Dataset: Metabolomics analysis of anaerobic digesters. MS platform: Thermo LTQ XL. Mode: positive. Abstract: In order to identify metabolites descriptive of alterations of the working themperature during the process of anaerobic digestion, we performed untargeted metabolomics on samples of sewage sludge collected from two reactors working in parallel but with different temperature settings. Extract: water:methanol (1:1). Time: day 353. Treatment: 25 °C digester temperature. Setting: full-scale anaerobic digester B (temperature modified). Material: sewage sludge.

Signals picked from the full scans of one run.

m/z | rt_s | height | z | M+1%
324.064 | 720 | 1.9e4 | - | -
104.977 | 720 | 1.5e4 | - | -
64.022 | 720 | 1.4e4 | - | -
302.944 | 720 | 1.1e4 | - | -
286.128 | 720 | 9.7e3 | - | -
76.503 | 720 | 9.6e3 | - | -
76.075 | 721 | 3.6e4 | - | -
360.958 | 721 | 3.4e4 | - | -
286.120 | 721 | 3.1e4 | - | -
331.081 | 721 | 2.4e4 | - | -
391.225 | 721 | 1.4e4 | - | -
277.062 | 721 | 9.3e3 | - | -
341.024 | 721 | 8.7e3 | - | -
180.894 | 722 | 1.2e4 | - | -
368.051 | 723 | 1.4e4 | - | -
218.943 | 724 | 1.4e5 | - | -
308.933 | 724 | 1.1e4 | - | -
186.998 | 724 | 2.8e4 | - | -
65.013 | 724 | 1.2e4 | - | -
178.924 | 724 | 1.1e4 | - | -
176.103 | 724 | 9.7e3 | - | -
122.964 | 725 | 6.8e4 | - | -
268.102 | 725 | 2.4e4 | - | -
96.921 | 726 | 5.9e4 | - | -
166.016 | 726 | 1.5e4 | - | -
286.101 | 726 | 1.1e4 | - | -
288.117 | 727 | 2.3e4 | - | -
276.902 | 727 | 1.4e4 | - | -
327.070 | 727 | 1.2e4 | - | -
178.125 | 728 | 3.5e4 | - | -
222.152 | 728 | 1.3e4 | - | -
464.306 | 728 | 1.1e4 | - | -
292.959 | 728 | 9.2e3 | - | -
98.918 | 729 | 2.7e4 | - | -
146.093 | 729 | 1.7e4 | - | -
76.075 | 730 | 2.3e4 | - | -
122.945 | 730 | 1.7e4 | - | -
104.990 | 731 | 5.8e4 | - | -
286.106 | 731 | 2.9e4 | - | -
311.094 | 731 | 9.5e3 | - | -
194.607 | 731 | 9.0e3 | - | -
244.954 | 732 | 1.8e4 | - | -
256.973 | 732 | 9.2e3 | - | -
74.096 | 733 | 3.8e4 | - | -
112.895 | 733 | 2.3e4 | - | -
326.067 | 735 | 6.1e4 | - | -
594.203 | 735 | 2.2e4 | - | -
324.062 | 735 | 1.3e4 | - | -
114.892 | 735 | 1.1e4 | - | -
164.106 | 736 | 2.1e4 | - | -
308.104 | 736 | 1.9e4 | - | -
122.964 | 737 | 6.0e4 | - | -
62.981 | 737 | 1.6e4 | - | -
332.074 | 737 | 1.4e4 | - | -
595.382 | 737 | 1.1e4 | - | -
193.143 | 737 | 8.4e3 | - | -
138.938 | 738 | 4.1e4 | - | -
76.075 | 738 | 2.2e4 | - | -
382.028 | 739 | 2.3e4 | - | -
719.504 | 739 | 1.0e4 | - | -
165.113 | 739 | 5.1e4 | - | -
106.972 | 739 | 1.3e4 | - | -
362.025 | 739 | 1.1e4 | - | -
261.130 | 739 | 1.1e4 | - | -
426.987 | 739 | 1.1e4 | - | -
269.099 | 739 | 1.0e4 | - | -
104.107 | 740 | 3.1e5 | - | -
325.073 | 740 | 8.2e4 | - | -
165.109 | 740 | 4.7e4 | - | -
90.091 | 740 | 1.1e4 | - | -
286.120 | 741 | 3.7e4 | - | -
697.522 | 741 | 2.0e4 | - | -
286.106 | 742 | 2.9e4 | - | -
220.941 | 742 | 1.7e4 | - | -
286.097 | 743 | 1.4e4 | - | -
166.016 | 743 | 1.1e4 | - | -
246.206 | 743 | 1.0e4 | - | -
76.503 | 743 | 9.8e3 | - | -
65.012 | 743 | 9.0e3 | - | -
121.974 | 743 | 8.4e3 | - | -
136.940 | 744 | 4.5e5 | - | -
324.076 | 744 | 1.1e4 | - | -
311.095 | 744 | 1.1e4 | - | -
82.026 | 745 | 2.3e4 | - | -
451.150 | 745 | 2.3e4 | 2 | 63
331.081 | 745 | 1.4e4 | - | -
289.113 | 745 | 1.4e4 | - | -
178.125 | 746 | 4.2e4 | - | -
268.103 | 746 | 2.7e4 | - | -
288.117 | 746 | 2.2e4 | - | -
78.956 | 746 | 1.4e4 | - | -
508.332 | 746 | 1.3e4 | - | -
404.010 | 746 | 1.1e4 | - | -
268.097 | 747 | 3.8e4 | - | -
164.106 | 747 | 2.2e4 | - | -
351.002 | 747 | 1.4e4 | - | -
359.265 | 747 | 1.0e4 | - | -
151.096 | 747 | 8.6e3 | - | -
104.990 | 748 | 3.9e4 | - | -
310.099 | 748 | 2.1e4 | - | -
